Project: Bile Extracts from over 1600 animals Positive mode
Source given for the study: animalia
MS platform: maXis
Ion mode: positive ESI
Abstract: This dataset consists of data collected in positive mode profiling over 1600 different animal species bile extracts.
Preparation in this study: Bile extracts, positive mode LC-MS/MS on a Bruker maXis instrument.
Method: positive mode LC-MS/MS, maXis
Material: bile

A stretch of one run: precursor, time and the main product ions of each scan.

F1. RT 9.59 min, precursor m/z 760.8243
158.9651 22
184.0789 13
200.9548 14
216.9230 54
218.9200 12
226.9497 100
336.9296 7
352.8976 20
354.8816 11
362.9293 10

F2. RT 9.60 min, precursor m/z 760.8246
158.9653 13
184.0688 17
200.9510 20
216.9214 52
218.9179 17
226.9093 8
226.9501 100
294.9415 8
352.8890 18
420.8784 8

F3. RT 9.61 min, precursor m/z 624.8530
158.9609 19
200.9470 15
216.9215 54
218.9183 15
226.9449 56
340.3558 16
393.9732 13
540.0083 24
622.0284 100
623.0406 18

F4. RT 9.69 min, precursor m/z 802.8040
158.9666 13
184.0635 8
200.9317 12
200.9515 32
218.9242 9
226.9495 100
270.9700 14
294.9440 10
326.9056 10
362.9245 11

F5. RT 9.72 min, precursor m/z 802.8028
158.9622 15
184.0714 10
200.9513 19
216.9209 8
226.9503 100
270.9715 11
294.9364 10
336.9272 14
362.9296 13
430.9067 10

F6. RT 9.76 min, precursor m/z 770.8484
135.0028 3
158.9639 19
200.9491 6
226.8889 5
226.9495 100
227.9585 4
294.9026 4
294.9354 7
362.9220 18
430.9197 7

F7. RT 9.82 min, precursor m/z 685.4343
685.4350 100

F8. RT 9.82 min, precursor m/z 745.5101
135.0007 7
158.9659 15
200.9527 100
216.9190 6
226.9477 25
270.9737 23
336.9228 36
685.3712 11
685.4335 22
686.4377 16

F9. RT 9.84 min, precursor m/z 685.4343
685.4343 100

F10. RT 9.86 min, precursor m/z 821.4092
158.9617 7
200.9493 4
226.9505 11
294.9284 4
685.2864 5
685.4296 100
686.4333 41
687.4389 13
688.4438 5
726.4830 4

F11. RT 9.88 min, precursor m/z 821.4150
158.9588 16
216.9174 27
218.9175 11
226.9537 29
342.8738 7
362.9314 8
685.3511 12
685.4354 100
686.4469 33
687.4193 11

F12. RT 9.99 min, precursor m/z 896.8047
216.9209 49
218.9184 17
226.9483 100
294.9421 23
352.8959 30
354.8866 22
362.9168 27
420.8827 22
430.9111 20
556.8602 20

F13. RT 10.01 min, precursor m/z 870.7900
158.9628 18
200.9532 24
216.9250 11
226.9517 100
270.9661 8
328.8906 7
336.9268 11
362.9268 19
430.9154 17
464.9141 7

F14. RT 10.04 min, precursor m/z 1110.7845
158.9636 20
226.9498 100
270.9806 9
362.9267 45
430.9167 46
472.9023 10
498.8935 41
566.8827 23
634.8489 8
702.8434 11

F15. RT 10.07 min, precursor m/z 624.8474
158.9644 32
200.9527 23
216.9238 42
218.9149 9
226.9515 71
477.9880 16
478.9805 8
558.0181 9
622.0263 100
623.0319 33

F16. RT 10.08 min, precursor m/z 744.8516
135.0022 8
158.9622 8
200.9498 100
226.9520 32
270.9426 11
270.9757 19
336.8647 6
336.9261 24
404.9083 13
406.9400 5

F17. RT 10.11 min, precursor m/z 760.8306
158.9634 28
184.0744 9
200.9517 19
216.9200 25
218.9191 8
226.9519 100
352.8964 22
362.9183 8
420.8889 14
422.8841 9

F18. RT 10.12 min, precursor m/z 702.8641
135.0068 2
158.9601 30
216.9159 2
226.9495 100
227.9462 3
228.9272 1
294.9338 5
298.0184 2
362.9205 14
430.9078 4

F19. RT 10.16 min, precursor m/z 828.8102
216.9193 37
226.9494 100
294.9313 20
336.9268 9
352.8914 26
354.8920 9
362.9258 16
420.8838 30
430.8920 13
430.9216 13

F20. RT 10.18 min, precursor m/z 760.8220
134.9890 6
158.9602 26
200.9503 19
216.9216 41
218.9158 16
226.9490 100
352.8990 8
354.8947 8
362.9266 13
420.8860 11

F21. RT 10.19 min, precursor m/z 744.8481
135.0033 19
158.9630 11
200.9511 100
201.9518 9
216.9228 12
226.9482 38
270.9790 24
336.9257 29
404.9056 8
472.8950 6

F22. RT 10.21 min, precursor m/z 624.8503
158.9619 34
200.9525 15
216.9191 45
218.9162 10
226.9501 65
311.3051 7
477.9944 12
539.9977 13
622.0250 100
623.0403 28

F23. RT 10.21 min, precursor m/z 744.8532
135.0019 15
158.9635 22
200.9171 27
200.9522 100
226.9238 9
226.9525 19
268.9516 8
270.9762 26
336.9301 33
404.8843 8

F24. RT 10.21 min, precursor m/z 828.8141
158.9595 16
200.9554 10
216.9234 33
218.9233 11
226.9512 100
336.9326 6
352.8873 13
354.8943 5
362.9303 11
420.8806 14

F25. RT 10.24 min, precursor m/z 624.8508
158.9613 28
200.9491 22
216.9227 41
218.9197 13
226.9506 67
413.9738 13
540.0009 17
558.0244 10
622.0320 100
623.0407 25

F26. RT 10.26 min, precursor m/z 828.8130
158.9606 21
200.9487 15
216.9215 40
226.9007 13
226.9506 100
270.9816 14
294.9337 17
352.9039 10
362.9251 19
420.8904 14

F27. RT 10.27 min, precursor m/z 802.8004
158.9649 24
175.0330 8
200.9500 34
226.9493 100
270.9767 18
294.9284 14
362.9197 16
430.9266 11
463.1973 7
530.8566 8

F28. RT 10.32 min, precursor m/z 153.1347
96.0739 5
98.0789 11
111.0835 5
153.1380 100

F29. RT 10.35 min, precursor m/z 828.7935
158.9652 20
200.9517 11
216.9239 39
218.9167 13
226.9484 100
294.9136 9
352.8986 20
362.9120 11
420.8847 19
430.9039 11

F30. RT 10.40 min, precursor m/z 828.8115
158.9626 30
216.9216 67
226.9503 100
294.9308 19
336.9291 13
352.8867 20
362.9229 15
420.8868 12
422.8834 13
430.9090 15

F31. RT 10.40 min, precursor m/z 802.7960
158.9614 9
184.0743 10
200.9452 16
218.9142 9
226.9492 100
270.9730 13
294.9148 10
294.9380 10
329.2277 9
430.9166 12

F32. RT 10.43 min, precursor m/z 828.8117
158.9619 23
200.9490 22
216.9191 55
218.9171 23
226.9491 100
227.9516 11
294.9297 9
352.8957 21
362.9188 13
420.8844 11

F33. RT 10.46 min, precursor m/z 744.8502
158.9591 9
200.9499 100
201.9534 6
226.9466 29
268.9365 4
270.9727 29
294.9374 4
336.9255 41
338.9510 8
404.9168 5

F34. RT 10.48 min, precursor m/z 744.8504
134.9956 8
158.9598 5
175.9516 4
200.9497 100
226.9479 22
270.9752 23
336.9253 25
337.9209 6
404.9128 7
683.5753 4

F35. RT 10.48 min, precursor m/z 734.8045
135.0026 8
158.9583 24
200.9474 18
216.9261 9
226.9493 100
227.9420 5
270.9690 6
294.9424 20
354.8854 5
362.9279 6

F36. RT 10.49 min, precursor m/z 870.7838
158.9635 11
200.9394 10
226.9474 100
270.9723 7
294.9311 8
336.9310 7
362.9222 14
392.8871 7
430.9056 9
634.8724 7

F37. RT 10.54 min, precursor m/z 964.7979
162.0515 11
200.9542 12
216.9195 21
226.9493 100
294.9325 13
352.8972 32
362.9050 13
362.9330 21
420.8881 24
430.9124 20

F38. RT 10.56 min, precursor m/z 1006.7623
158.9574 11
200.9536 19
226.9511 100
270.9819 15
294.9259 8
336.9285 15
362.8839 12
362.9232 30
430.9002 18
498.9009 13

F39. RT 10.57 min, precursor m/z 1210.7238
158.9610 23
226.9504 100
270.9778 10
294.9341 16
362.9260 24
420.8765 9
430.9078 24
498.9103 9
566.8989 14
634.8629 11

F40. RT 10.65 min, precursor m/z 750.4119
135.0019 7
158.9612 14
200.9512 7
226.9530 22
270.9745 10
709.2328 7
709.3748 100
710.3785 42
711.3748 56
712.3860 21

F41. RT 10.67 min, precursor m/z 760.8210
158.9607 14
200.9516 18
216.9195 47
218.9173 15
226.9480 100
270.9756 7
294.9369 9
336.9193 11
352.8940 21
420.8835 17

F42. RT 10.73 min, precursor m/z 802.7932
135.0018 7
158.9634 18
200.9464 16
226.9508 100
256.9513 7
270.9751 21
294.9314 12
362.9283 20
430.9111 13
498.9066 7

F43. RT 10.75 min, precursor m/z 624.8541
158.9642 31
200.9458 16
216.9220 41
226.9519 62
477.9880 17
539.9770 15
540.0098 14
622.0237 100
623.0045 18
623.0350 16

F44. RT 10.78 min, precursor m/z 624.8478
158.9630 41
200.9465 18
216.9216 43
218.9161 15
226.9404 34
226.9520 38
294.9390 7
540.0041 16
622.0276 100
623.0391 17

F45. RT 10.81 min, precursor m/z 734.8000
134.9991 8
158.9621 36
200.9185 5
200.9506 20
226.9495 100
270.9733 8
294.9290 6
362.8979 5
362.9320 8
396.9128 6

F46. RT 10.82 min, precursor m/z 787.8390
135.0013 21
158.9610 27
200.9492 12
226.9513 100
243.9390 21
244.9718 16
270.9823 11
336.9291 20
362.9221 16
378.9006 12

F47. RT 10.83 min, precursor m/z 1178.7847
226.9481 100
294.9438 17
362.9267 46
430.9083 61
498.9045 26
566.8808 39
634.8815 26
702.8285 14
702.8727 14
770.8562 16

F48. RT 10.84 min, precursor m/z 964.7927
158.9658 11
200.9532 13
216.9185 22
226.9500 100
270.9788 14
294.9394 19
336.9206 15
352.9007 18
362.9336 14
430.9141 22

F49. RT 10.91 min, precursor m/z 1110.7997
158.9544 15
226.9505 100
294.9382 18
362.9223 61
430.9143 71
498.8859 26
498.9138 24
566.8755 28
634.8733 27
702.8643 15

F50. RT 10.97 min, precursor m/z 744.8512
135.0041 18
158.9653 12
200.9507 100
226.9418 34
268.9413 12
270.9778 65
336.9193 38
404.9165 18
406.9486 13
474.9407 12

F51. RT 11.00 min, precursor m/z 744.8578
135.0055 9
158.9612 13
200.9031 7
200.9525 100
226.9488 43
270.9753 41
336.9233 25
338.9686 7
362.9345 8
404.9144 10

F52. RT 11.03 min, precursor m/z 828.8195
158.9598 13
216.9221 32
226.9487 100
270.9755 12
336.9341 9
352.8940 28
354.8923 10
362.9243 16
420.8844 10
422.8759 15

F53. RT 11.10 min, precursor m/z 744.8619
135.0013 29
158.9620 27
200.9529 100
226.9509 63
268.9607 7
269.9923 10
270.9748 51
336.9261 31
406.9063 8
611.4861 10

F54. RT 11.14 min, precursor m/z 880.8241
135.0022 12
158.9608 21
200.9493 35
226.9514 100
270.9767 56
336.9224 22
362.9256 12
406.9470 12
472.9031 19
474.9274 10

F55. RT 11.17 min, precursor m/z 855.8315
158.9624 37
226.9509 100
243.9443 15
270.9759 9
294.9370 11
310.9284 9
312.0352 13
314.9880 9
362.9231 17
447.8972 9

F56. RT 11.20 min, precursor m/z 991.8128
158.9619 30
216.9128 10
226.9508 100
243.9356 12
294.9311 11
362.9230 21
430.8785 15
430.9113 10
498.8712 10
566.8944 11

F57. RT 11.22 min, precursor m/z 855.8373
158.9597 10
200.9524 9
226.9478 100
243.9376 16
312.0152 8
312.0470 9
362.9326 15
379.9159 10
430.9184 10
447.9085 10

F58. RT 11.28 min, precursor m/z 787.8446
134.9988 10
158.9586 19
172.9771 8
226.9500 100
243.9406 14
244.9753 11
294.9175 12
312.0197 9
362.9260 11
430.9141 11

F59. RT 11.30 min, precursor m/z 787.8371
158.9608 13
200.9510 10
226.9494 100
243.9212 13
243.9445 15
270.9778 8
294.9402 10
312.0302 14
362.9292 13
380.9542 8

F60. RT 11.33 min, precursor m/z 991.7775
226.9495 100
243.9432 17
294.9399 12
336.9182 11
362.9233 18
430.9119 20
447.8966 16
448.9293 14
498.8967 14
515.8923 12

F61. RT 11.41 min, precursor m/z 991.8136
158.9607 13
226.9489 100
294.9313 10
362.8857 7
362.9255 23
378.9084 8
379.9124 10
430.9193 12
447.8989 8
498.9022 15

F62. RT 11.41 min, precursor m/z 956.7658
135.0013 16
158.9605 21
216.9125 12
226.9491 100
228.9478 7
270.9499 12
270.9656 12
294.9256 15
362.9256 30
430.9134 12

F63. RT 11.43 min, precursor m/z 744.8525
135.0030 19
158.9590 16
200.9502 100
226.9474 44
268.9640 18
270.9796 77
336.8595 11
336.9152 56
362.9250 11
406.9504 11

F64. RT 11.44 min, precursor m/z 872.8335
158.9622 22
176.0641 6
191.0485 7
226.9485 100
227.9587 6
270.9682 11
362.9268 41
430.9119 16
472.9030 7
702.8832 6

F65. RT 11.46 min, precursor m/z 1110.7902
158.9609 14
226.9468 90
294.9403 13
362.9188 69
430.9113 100
498.8999 58
566.8715 31
634.8781 27
702.8555 23
770.8422 10

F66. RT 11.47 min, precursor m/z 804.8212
158.9637 23
226.9028 13
226.9487 100
227.9592 11
294.9348 12
362.9219 57
430.9184 18
498.8970 12
566.8740 10
634.8650 8

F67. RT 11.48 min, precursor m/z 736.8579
158.9414 5
158.9646 14
200.9469 6
226.9473 100
227.9465 9
294.9359 16
329.0242 5
362.9219 16
430.9046 14
498.9054 8

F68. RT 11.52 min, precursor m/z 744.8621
134.9982 25
158.9629 16
200.9516 85
226.9534 63
270.9738 100
336.9271 38
404.9030 16
406.9244 13
406.9531 23
430.9195 11

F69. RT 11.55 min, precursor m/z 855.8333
200.9421 9
226.9487 100
242.9877 5
243.9428 18
270.9726 6
362.9236 17
379.9099 8
430.9107 9
431.9097 5
447.9040 9

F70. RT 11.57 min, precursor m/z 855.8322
135.0015 11
158.9629 20
226.9502 100
243.9393 33
270.9738 11
312.0115 12
362.9249 19
430.9135 16
432.9075 9
447.8975 12

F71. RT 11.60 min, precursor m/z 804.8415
158.9623 6
226.9501 100
270.9807 6
290.8593 5
294.9390 8
362.9229 29
363.9247 7
430.9141 26
464.9996 7
498.9015 8

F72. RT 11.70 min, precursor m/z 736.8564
158.9631 16
226.9065 8
226.9512 100
270.9788 8
294.9337 14
312.0552 5
326.9091 6
362.9166 16
430.9079 15
498.9156 5

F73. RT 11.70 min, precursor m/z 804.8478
158.9599 16
226.9481 100
227.9551 9
294.9348 14
362.9194 30
430.9030 17
437.1993 6
498.8698 8
498.9126 8
634.8817 7

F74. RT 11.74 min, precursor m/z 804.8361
158.9635 19
184.0685 6
226.9502 100
270.9774 7
294.9371 13
362.9230 33
363.9401 6
430.9035 22
498.8966 10
634.8793 7

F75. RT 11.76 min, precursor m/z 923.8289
158.9629 13
226.9510 100
243.9423 9
294.9411 12
311.9332 8
362.9235 16
379.9142 8
430.9024 7
447.9098 10
583.8709 6

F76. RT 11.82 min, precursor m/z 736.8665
134.9963 4
158.9641 19
216.9348 6
226.9518 100
228.9540 5
243.9370 4
294.9233 6
362.9306 21
430.9125 11
448.9749 5

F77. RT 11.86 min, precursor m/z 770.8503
158.9614 16
226.8914 3
226.9503 100
227.9485 2
294.9351 8
362.8317 1
362.9226 11
430.9101 6
498.9110 1

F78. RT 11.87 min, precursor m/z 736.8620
135.0026 7
158.9572 25
200.9417 6
226.9510 100
228.9547 5
294.9381 18
310.9281 5
362.8809 5
362.9194 26
430.9096 15

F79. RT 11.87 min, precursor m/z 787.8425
158.9628 17
176.0651 15
200.9502 15
226.9488 100
243.9217 14
243.9423 37
270.9736 16
280.9965 13
294.9367 15
362.9214 22

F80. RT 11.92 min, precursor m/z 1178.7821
158.9650 19
226.9487 88
294.9495 14
362.9242 86
430.9132 100
498.8957 43
566.8874 48
634.8757 39
702.8516 20
838.8384 15

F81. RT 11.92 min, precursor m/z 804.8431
136.0069 5
158.9615 23
226.9490 100
270.9768 6
294.9411 12
329.2353 4
362.9169 15
430.9090 12
465.2221 4
603.5310 5

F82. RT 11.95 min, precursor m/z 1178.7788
226.9468 100
362.9253 52
430.9073 79
498.8986 54
566.8329 10
566.8873 41
634.8643 28
702.8635 28
770.8532 15
838.8248 10

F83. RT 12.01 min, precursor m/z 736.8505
134.9991 7
158.9623 14
226.8912 7
226.9486 100
228.9509 3
270.9669 4
294.9380 8
362.9220 17
364.9214 4
430.9091 8

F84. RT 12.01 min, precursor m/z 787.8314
158.9634 21
176.0647 9
200.9470 9
226.9490 100
227.9501 8
243.9371 21
312.0350 10
362.9240 30
430.9191 12
447.8924 15

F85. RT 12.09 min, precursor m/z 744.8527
135.0008 13
158.9630 9
200.9500 100
226.9520 27
227.9555 4
270.9734 22
336.9258 18
404.8976 4
447.9155 5
472.9102 4

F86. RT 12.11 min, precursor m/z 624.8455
158.9529 13
200.9521 30
216.9215 37
217.9434 11
218.9200 14
226.9454 41
539.9961 15
622.0234 100
623.0062 14
623.0446 20

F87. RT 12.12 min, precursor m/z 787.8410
158.9635 24
184.0710 13
200.9525 20
226.9048 11
226.9464 100
243.9423 15
244.9733 13
294.9430 9
310.9216 10
362.9037 13

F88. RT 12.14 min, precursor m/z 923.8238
158.9503 20
226.9509 100
243.9392 29
362.9223 20
378.8677 9
378.9176 12
379.9185 12
447.8909 15
514.7676 7
515.8876 7

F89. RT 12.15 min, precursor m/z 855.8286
158.9610 13
200.9455 9
226.9499 100
243.9386 17
310.9264 11
336.9180 8
378.9000 14
379.9078 13
447.8775 10
447.9032 13

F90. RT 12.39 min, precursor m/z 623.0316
393.9711 31
413.9761 12
415.9721 21
455.9944 19
475.9910 20
477.9940 38
540.0062 88
541.0020 18
558.0144 41
623.0359 100

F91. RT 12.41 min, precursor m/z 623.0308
393.9643 20
415.9736 17
455.9885 18
475.9945 15
477.9935 37
540.0070 100
541.0123 15
557.9730 14
558.0184 27
623.0283 86

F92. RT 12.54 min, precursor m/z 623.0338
331.9505 11
393.9723 27
413.9723 14
415.9722 19
455.9874 24
475.9920 20
477.9919 44
540.0053 100
558.0150 27
623.0309 78

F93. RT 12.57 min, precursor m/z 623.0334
393.9682 26
413.9748 19
415.9717 15
455.9856 21
475.9912 21
477.9886 41
540.0057 100
541.0088 14
558.0128 32
623.0331 83

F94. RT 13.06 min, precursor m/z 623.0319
331.9538 15
393.9684 24
413.9759 15
415.9725 16
455.9857 18
475.9914 20
477.9858 36
540.0048 100
558.0173 35
623.0311 85

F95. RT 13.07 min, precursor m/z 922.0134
291.8817 4
299.1414 5
301.1529 6
574.8042 4
622.0359 4
790.0070 7
922.0214 100

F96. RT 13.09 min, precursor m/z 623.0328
393.9712 26
413.9759 18
415.9719 15
455.9861 22
475.9941 26
477.9895 41
540.0062 100
541.0105 14
558.0148 38
623.0329 98

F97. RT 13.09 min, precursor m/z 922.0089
302.0922 4
922.0112 100

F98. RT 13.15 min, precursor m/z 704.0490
262.9846 6
644.0131 100
644.9307 5
644.9768 11

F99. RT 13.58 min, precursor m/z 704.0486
182.9288 5
290.9529 5
553.9699 5
562.0341 6
582.0110 9
601.9698 6
602.0158 11
643.7984 5
644.0100 100
645.0024 18

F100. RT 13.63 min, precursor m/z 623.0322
393.9692 24
413.9759 15
415.9700 16
455.9877 19
475.9966 22
477.9870 33
540.0068 100
541.0049 11
558.0181 31
623.0334 84
